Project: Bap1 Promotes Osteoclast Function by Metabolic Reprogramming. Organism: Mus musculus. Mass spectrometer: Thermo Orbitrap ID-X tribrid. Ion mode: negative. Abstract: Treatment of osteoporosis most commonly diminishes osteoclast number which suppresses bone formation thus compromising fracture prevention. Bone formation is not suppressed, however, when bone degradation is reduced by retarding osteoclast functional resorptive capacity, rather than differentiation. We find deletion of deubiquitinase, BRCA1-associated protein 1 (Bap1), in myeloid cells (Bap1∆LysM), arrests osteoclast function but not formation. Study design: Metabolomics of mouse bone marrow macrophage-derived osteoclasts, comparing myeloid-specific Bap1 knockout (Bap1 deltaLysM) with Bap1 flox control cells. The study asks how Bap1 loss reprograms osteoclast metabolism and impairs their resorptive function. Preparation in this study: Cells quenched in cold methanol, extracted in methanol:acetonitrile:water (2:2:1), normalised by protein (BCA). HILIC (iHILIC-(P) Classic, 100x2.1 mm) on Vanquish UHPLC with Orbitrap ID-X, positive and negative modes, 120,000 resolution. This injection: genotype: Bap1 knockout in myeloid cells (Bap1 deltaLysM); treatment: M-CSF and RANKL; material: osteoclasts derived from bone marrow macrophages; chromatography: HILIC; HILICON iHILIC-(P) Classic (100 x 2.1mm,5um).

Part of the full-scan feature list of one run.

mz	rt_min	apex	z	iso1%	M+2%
204.051	6.42	1.3e3	-	-	-
123.902	6.45	3.5e4	-	-	-
203.067	6.45	2.8e4	1	8	-
168.991	6.45	2.7e4	-	-	-
253.050	6.45	2.0e4	-	-	-
538.087	6.45	1.9e4	-	-	-
100.986	6.45	1.3e4	-	-	-
185.057	6.45	1.2e4	-	-	-
281.249	6.45	1.2e4	-	-	-
93.001	6.45	1.2e4	-	-	-
133.014	6.45	1.1e4	-	-	-
300.049	6.45	1.1e4	-	-	-
88.004	6.45	9.6e3	-	-	-
114.056	6.45	8.9e3	-	-	-
97.041	6.45	8.8e3	-	-	-
141.067	6.45	5.9e3	-	-	-
96.960	6.45	4.8e3	-	-	-
159.030	6.45	4.1e3	-	-	-
212.835	6.45	3.1e3	-	-	-
221.155	6.45	2.9e3	-	-	-
260.125	6.45	2.5e3	-	-	-
160.949	6.45	2.4e3	-	-	-
194.997	6.45	2.2e3	-	-	-
117.046	6.45	2.1e3	-	-	-
132.012	6.45	2.1e3	-	-	-
134.866	6.45	2.0e3	-	-	-
103.015	6.45	1.8e3	-	-	-
242.176	6.45	1.7e3	-	-	-
138.056	6.45	1.7e3	-	-	-
280.236	6.45	1.7e3	-	-	-
165.067	6.45	1.6e3	-	-	-
270.102	6.45	1.6e3	-	-	-
144.020	6.45	1.5e3	-	-	-
327.309	6.45	1.4e3	-	-	-
117.929	6.45	1.3e3	-	-	-
129.092	6.45	1.3e3	-	-	-
191.056	6.45	1.2e3	-	-	-
177.067	6.45	1.2e3	-	-	-
93.009	6.48	3.3e4	-	-	-
91.030	6.48	2.1e4	-	-	-
236.031	6.48	1.7e4	-	-	-
201.099	6.48	1.6e4	-	-	-
429.105	6.48	1.1e4	-	-	-
538.083	6.48	1.1e4	-	-	-
308.099	6.48	7.0e3	-	-	-
214.056	6.48	6.3e3	-	-	-
96.009	6.48	6.0e3	-	-	-
269.249	6.48	3.6e3	-	-	-
236.106	6.48	2.6e3	-	-	-
113.061	6.48	2.4e3	-	-	-
352.997	6.48	2.3e3	-	-	-
167.058	6.48	1.7e3	-	-	-
213.186	6.48	1.5e3	-	-	-
98.025	6.51	2.6e4	-	-	-
189.052	6.51	1.4e4	-	-	-
239.034	6.51	1.3e4	-	-	-
229.012	6.51	1.2e4	-	-	-
152.996	6.51	7.6e3	-	-	-
140.012	6.51	7.5e3	-	-	-
215.046	6.51	4.4e3	-	-	-
274.105	6.51	3.4e3	-	-	-
160.025	6.51	3.1e3	-	-	-
116.959	6.51	2.7e3	-	-	-
240.045	6.51	2.3e3	-	-	-
115.076	6.51	2.2e3	-	-	-
134.036	6.51	1.9e3	-	-	-
118.030	6.51	1.9e3	-	-	-
105.019	6.51	1.8e3	-	-	-
187.061	6.51	1.7e3	-	-	-
138.020	6.51	1.7e3	-	-	-
140.035	6.51	1.6e3	-	-	-
200.986	6.51	1.5e3	-	-	-
243.124	6.51	1.5e3	-	-	-
87.020	6.51	1.5e3	-	-	-
159.077	6.51	1.5e3	-	-	-
387.098	6.51	1.5e3	-	-	-
140.046	6.51	1.4e3	-	-	-
421.005	6.54	2.1e4	-	-	-
173.093	6.54	7.5e3	-	-	-
400.221	6.54	2.4e3	-	-	-
555.275	6.54	2.0e3	-	-	-
144.045	6.54	1.9e3	-	-	-
312.026	6.57	2.5e4	-	-	-
118.952	6.57	8.3e3	-	-	-
182.997	6.57	7.2e3	-	-	-
122.907	6.57	6.9e3	-	-	-
280.036	6.57	6.1e3	-	-	-
140.917	6.57	3.5e3	-	-	-
196.895	6.60	2.3e4	-	-	-
307.115	6.60	1.7e4	-	-	-
405.094	6.60	9.2e3	-	-	-
507.983	6.60	8.9e3	-	-	-
225.100	6.60	6.2e3	-	-	-
507.976	6.60	5.7e3	-	-	-
180.952	6.60	4.5e3	-	-	-
605.960	6.63	4.9e3	-	-	-
304.527	6.63	2.8e3	-	-	-
706.818	6.63	1.8e3	-	-	-
292.934	6.66	1.8e4	-	-	-
80.963	6.66	1.5e4	-	-	-
610.803	6.66	1.4e4	-	-	-
512.820	6.66	1.4e4	-	-	-
292.933	6.66	1.4e4	-	-	-
314.906	6.66	9.5e3	-	-	-
292.937	6.66	8.8e3	-	-	-
414.843	6.66	5.5e3	-	-	-
392.907	6.66	5.4e3	-	-	-
608.830	6.66	4.3e3	-	-	-
292.939	6.66	3.8e3	-	-	-
158.929	6.66	3.2e3	-	-	-
398.888	6.66	3.1e3	-	-	-
644.912	6.66	3.0e3	-	-	-
142.975	6.66	2.3e3	-	-	-
272.933	6.66	2.0e3	-	-	-
488.880	6.69	4.1e4	-	-	-
96.968	6.69	3.9e4	-	-	-
488.874	6.69	3.7e4	-	-	-
176.934	6.69	3.7e4	1	7	27
194.941	6.69	2.6e4	-	-	-
586.857	6.69	2.3e4	-	-	-
174.947	6.69	2.0e4	-	-	-
586.849	6.69	1.7e4	-	-	-
173.496	6.69	1.4e4	-	-	-
96.977	6.69	1.3e4	-	-	-
412.880	6.69	1.2e4	-	-	-
96.963	6.69	1.2e4	-	-	-
236.903	6.69	1.1e4	-	-	-
684.835	6.69	1.0e4	-	-	-
334.878	6.69	9.9e3	-	-	-
176.941	6.69	9.3e3	-	-	-
96.974	6.69	9.1e3	-	-	-
314.904	6.69	8.4e3	-	-	-
510.863	6.69	8.2e3	-	-	-
198.918	6.69	7.2e3	-	-	-
134.943	6.69	6.5e3	-	-	-
96.965	6.69	6.1e3	-	-	-
176.932	6.69	5.7e3	-	-	-
73.232	6.69	4.5e3	-	-	-
439.089	6.69	4.2e3	-	-	-
73.231	6.69	4.1e3	-	-	-
160.930	6.69	4.0e3	-	-	-
330.881	6.69	2.3e3	-	-	-
165.019	6.69	2.0e3	-	-	-
537.763	6.69	1.9e3	-	-	-
132.946	6.72	2.2e4	-	-	-
194.942	6.72	2.2e4	-	-	-
216.929	6.72	1.9e4	-	-	-
512.827	6.72	1.7e4	-	-	-
412.884	6.72	1.5e4	-	-	-
254.913	6.72	1.3e4	-	-	-
334.881	6.72	1.1e4	-	-	-
610.794	6.72	1.0e4	-	-	-
414.848	6.72	9.5e3	-	-	-
78.961	6.72	8.9e3	-	-	-
510.856	6.72	8.5e3	-	-	-
140.977	6.72	7.0e3	-	-	-
221.984	6.72	6.2e3	-	-	-
382.550	6.72	5.7e3	-	-	-
608.840	6.72	5.5e3	-	-	-
496.867	6.72	5.3e3	-	-	-
392.902	6.72	4.6e3	-	-	-
644.901	6.72	3.7e3	-	-	-
417.940	6.72	3.3e3	-	-	-
308.058	6.72	3.3e3	-	-	-
194.965	6.72	2.9e3	-	-	-
97.256	6.72	2.7e3	-	-	-
96.684	6.72	2.3e3	-	-	-
398.025	6.72	1.8e3	-	-	-
173.497	6.75	9.4e3	-	-	-
429.061	6.75	5.4e3	-	-	-
429.056	6.75	4.9e3	-	-	-
273.039	6.75	3.7e3	-	-	-
67.342	6.75	2.9e3	-	-	-
766.114	6.75	2.8e3	-	-	-
496.859	6.75	2.4e3	-	-	-
78.962	6.75	2.2e3	-	-	-
126.003	6.75	1.5e3	-	-	-
97.004	6.75	1.3e3	-	-	-
302.533	6.78	3.1e4	-	-	-
163.025	6.78	1.3e4	-	-	-
67.343	6.78	5.8e3	-	-	-
96.961	6.78	5.3e3	-	-	-
303.034	6.78	5.0e3	-	-	-
303.036	6.78	4.9e3	-	-	-
704.056	6.78	4.6e3	-	-	-
96.941	6.78	2.8e3	-	-	-
197.895	6.78	2.8e3	-	-	-
302.535	6.81	2.9e4	-	-	-
607.072	6.81	2.0e4	1	34	-
134.017	6.81	1.6e4	-	-	-
67.342	6.81	8.2e3	-	-	-
308.006	6.81	2.1e3	-	-	-
210.029	6.84	1.4e4	-	-	-
230.991	6.84	1.0e4	-	-	-
133.018	6.84	7.2e3	-	-	-
531.916	6.84	7.1e3	-	-	-
481.061	6.84	6.8e3	-	-	-
277.033	6.84	6.7e3	-	-	-
347.040	6.84	6.7e3	-	-	-
133.018	6.84	5.7e3	-	-	-
433.940	6.84	5.6e3	-	-	-
254.914	6.84	5.6e3	-	-	-
531.923	6.84	5.5e3	-	-	-
433.945	6.84	4.9e3	-	-	-
275.022	6.84	3.6e3	-	-	-
313.189	6.84	2.9e3	-	-	-
323.030	6.84	1.7e3	-	-	-
133.017	6.87	1.2e4	-	-	-
239.078	6.87	8.6e3	-	-	-
335.965	6.87	7.8e3	-	-	-
219.978	6.87	6.6e3	-	-	-
201.052	6.87	4.2e3	-	-	-
260.089	6.87	4.1e3	-	-	-
222.062	6.87	3.6e3	-	-	-
133.052	6.87	1.6e3	-	-	-
614.138	6.90	2.9e4	1	51	-
711.110	6.90	1.6e4	1	26	-
68.127	6.90	1.3e4	-	-	-
161.045	6.90	1.2e4	-	-	-
99.020	6.90	1.0e4	-	-	-
140.015	6.90	9.3e3	-	-	-
140.015	6.90	8.3e3	-	-	-
68.127	6.90	3.0e3	-	-	-
297.955	6.90	1.9e3	-	-	-
134.865	6.90	1.7e3	-	-	-
225.062	6.90	1.6e3	-	-	-
112.052	6.93	2.0e4	-	-	-
711.121	6.93	1.9e4	1	20	-
87.009	6.93	1.4e4	-	-	-
281.031	6.93	1.3e4	-	-	-
290.088	6.93	1.1e4	-	-	-
152.986	6.93	9.2e3	-	-	-
68.128	6.93	7.4e3	-	-	-
259.971	6.93	5.1e3	-	-	-
754.164	6.93	4.5e3	-	-	-
161.994	6.93	3.2e3	-	-	-
357.947	6.93	2.8e3	-	-	-
141.009	6.93	2.1e3	-	-	-
223.994	6.93	2.0e3	-	-	-
574.965	6.93	1.7e3	-	-	-
229.012	6.96	1.3e4	-	-	-
306.067	6.96	1.1e4	2	30	-
228.063	6.96	3.9e3	-	-	-
613.169	6.96	3.2e3	-	-	-
231.028	6.96	2.6e3	-	-	-
68.239	6.96	2.3e3	-	-	-
246.073	6.96	2.2e3	-	-	-
217.989	6.96	2.1e3	-	-	-
426.160	6.96	1.8e3	-	-	-
280.104	6.96	1.3e3	-	-	-
324.529	6.99	1.9e4	2	21	-
203.067	6.99	2.6e3	-	-	-
650.069	6.99	2.4e3	-	-	-
244.059	6.99	1.9e3	-	-	-
747.274	6.99	1.8e3	-	-	-
266.034	7.02	3.7e4	1	8	-
420.022	7.02	2.0e4	-	-	-
91.030	7.02	1.5e4	1	8	-
100.986	7.02	1.1e4	-	-	-
463.065	7.02	6.7e3	-	-	-
97.041	7.02	6.4e3	-	-	-
147.030	7.02	5.7e3	-	-	-
326.066	7.02	5.2e3	-	-	-
188.056	7.02	3.8e3	-	-	-
344.027	7.02	2.7e3	-	-	-
323.041	7.02	2.7e3	-	-	-
259.013	7.02	2.3e3	-	-	-
179.997	7.02	2.0e3	-	-	-
222.044	7.02	1.9e3	-	-	-
216.135	7.02	1.4e3	-	-	-
72.993	7.02	1.2e3	-	-	-
123.902	7.05	2.9e4	-	-	-
426.005	7.05	6.6e3	-	-	-
223.987	7.05	6.0e3	-	-	-
290.968	7.05	5.9e3	-	-	-
621.974	7.05	2.6e3	-	-	-
136.962	7.05	2.6e3	-	-	-
236.988	7.05	2.4e3	-	-	-
133.052	7.05	1.7e3	-	-	-
307.080	7.05	1.6e3	-	-	-
145.041	7.05	1.5e3	-	-	-
98.026	7.05	1.2e3	-	-	-
134.047	7.08	3.6e4	-	-	-
346.056	7.08	3.3e4	1	10	-
251.041	7.08	2.6e4	-	-	-
524.001	7.08	2.3e4	1	14	-
362.051	7.08	1.6e4	-	-	-
116.928	7.08	1.2e4	-	-	-
126.905	7.08	1.2e4	-	-	-
212.507	7.08	1.0e4	-	-	-
448.004	7.08	8.4e3	-	-	-
105.019	7.08	4.8e3	-	-	-
131.035	7.08	4.2e3	-	-	-
746.277	7.08	3.8e3	-	-	-
504.000	7.08	3.7e3	-	-	-
746.288	7.08	3.2e3	-	-	-
643.961	7.08	2.4e3	-	-	-
154.062	7.08	2.3e3	-	-	-
135.945	7.08	2.2e3	-	-	-
87.004	7.08	2.0e3	-	-	-
97.030	7.08	1.8e3	-	-	-
106.507	7.08	1.7e3	-	-	-
106.506	7.08	1.7e3	-	-	-
224.983	7.08	1.6e3	-	-	-
113.989	7.08	1.5e3	-	-	-
109.029	7.08	1.3e3	-	-	-
158.061	7.08	1.2e3	-	-	-
236.024	7.11	2.0e4	-	-	-
121.041	7.11	1.8e4	-	-	-
93.001	7.11	1.5e4	-	-	-
111.020	7.11	8.2e3	-	-	-
495.102	7.11	6.5e3	2	65	-
308.045	7.11	5.9e3	-	-	-
480.565	7.11	5.4e3	2	39	-
337.082	7.11	5.4e3	-	-	-
430.206	7.11	5.3e3	-	-	-
241.012	7.11	3.6e3	-	-	-
158.046	7.11	3.1e3	-	-	-
411.018	7.11	2.8e3	-	-	-
360.141	7.11	2.5e3	-	-	-
134.061	7.11	2.2e3	-	-	-
103.004	7.11	2.1e3	-	-	-
184.061	7.11	1.3e3	-	-	-
213.150	7.11	1.3e3	-	-	-
152.035	7.11	1.3e3	-	-	-
254.034	7.11	1.3e3	-	-	-
280.236	7.11	1.2e3	-	-	-
259.023	7.15	3.8e4	1	5	-
91.030	7.15	1.8e4	-	-	-
189.052	7.15	1.2e4	-	-	-
80.965	7.15	1.0e4	-	-	-
160.025	7.15	5.7e3	-	-	-
93.035	7.15	3.9e3	-	-	-
200.943	7.15	1.8e3	-	-	-
356.999	7.15	1.8e3	-	-	-
314.880	7.15	1.7e3	-	-	-
104.035	7.15	1.7e3	-	-	-
158.036	7.15	1.7e3	-	-	-
112.052	7.18	3.0e4	-	-	-
100.986	7.18	1.4e4	-	-	-
261.038	7.18	9.8e3	-	-	-
114.936	7.18	7.3e3	-	-	-
96.009	7.18	5.3e3	-	-	-
470.046	7.18	3.4e3	-	-	-
449.153	7.18	2.0e3	-	-	-
651.093	7.18	1.9e3	-	-	-
147.030	7.21	7.0e3	-	-	-
346.126	7.21	3.7e3	-	-	-
170.997	7.21	3.1e3	-	-	-
111.045	7.21	1.3e3	-	-	-
215.093	7.21	1.3e3	-	-	-
116.928	7.24	1.5e4	-	-	-
88.004	7.24	1.0e4	-	-	-
503.161	7.24	8.6e3	1	20	-
266.088	7.24	5.2e3	-	-	-
467.036	7.24	4.2e3	-	-	-
234.914	7.24	3.8e3	-	-	-
304.034	7.24	3.3e3	-	-	-
122.907	7.24	3.3e3	-	-	-
651.100	7.24	3.2e3	-	-	-
260.125	7.24	2.8e3	-	-	-
132.929	7.24	2.2e3	-	-	-
426.012	7.24	2.1e3	-	-	-
372.116	7.24	1.9e3	-	-	-
601.141	7.24	1.9e3	-	-	-
131.091	7.24	1.6e3	-	-	-
143.046	7.24	1.6e3	-	-	-
158.944	7.24	1.5e3	-	-	-
215.056	7.24	1.2e3	-	-	-
116.035	7.27	2.7e4	-	-	-
166.054	7.27	2.5e4	-	-	-
306.077	7.27	1.4e4	-	-	-
95.980	7.27	1.2e4	-	-	-
168.991	7.27	4.4e3	-	-	-
252.924	7.27	4.0e3	-	-	-
235.954	7.27	3.5e3	-	-	-
341.109	7.27	3.1e3	-	-	-
174.041	7.27	2.8e3	-	-	-
212.835	7.27	2.8e3	-	-	-
398.130	7.27	2.4e3	-	-	-
190.018	7.27	2.0e3	-	-	-
145.052	7.27	1.4e3	-	-	-
347.168	7.27	1.4e3	-	-	-
129.092	7.27	1.3e3	-	-	-
312.891	7.27	1.3e3	-	-	-
241.060	7.27	1.2e3	-	-	-
140.986	7.27	1.2e3	-	-	-
121.041	7.30	1.6e4	-	-	-
289.033	7.30	9.2e3	-	-	-
156.946	7.30	9.2e3	-	-	-
132.030	7.30	7.6e3	-	-	-
168.981	7.30	7.0e3	-	-	-
535.038	7.30	6.2e3	-	-	-
127.015	7.30	6.1e3	-	-	-
172.958	7.30	5.9e3	-	-	-
308.099	7.30	5.8e3	-	-	-
221.060	7.30	4.8e3	-	-	-
530.173	7.30	4.7e3	-	-	-
132.868	7.30	3.7e3	-	-	-
134.865	7.30	3.1e3	-	-	-
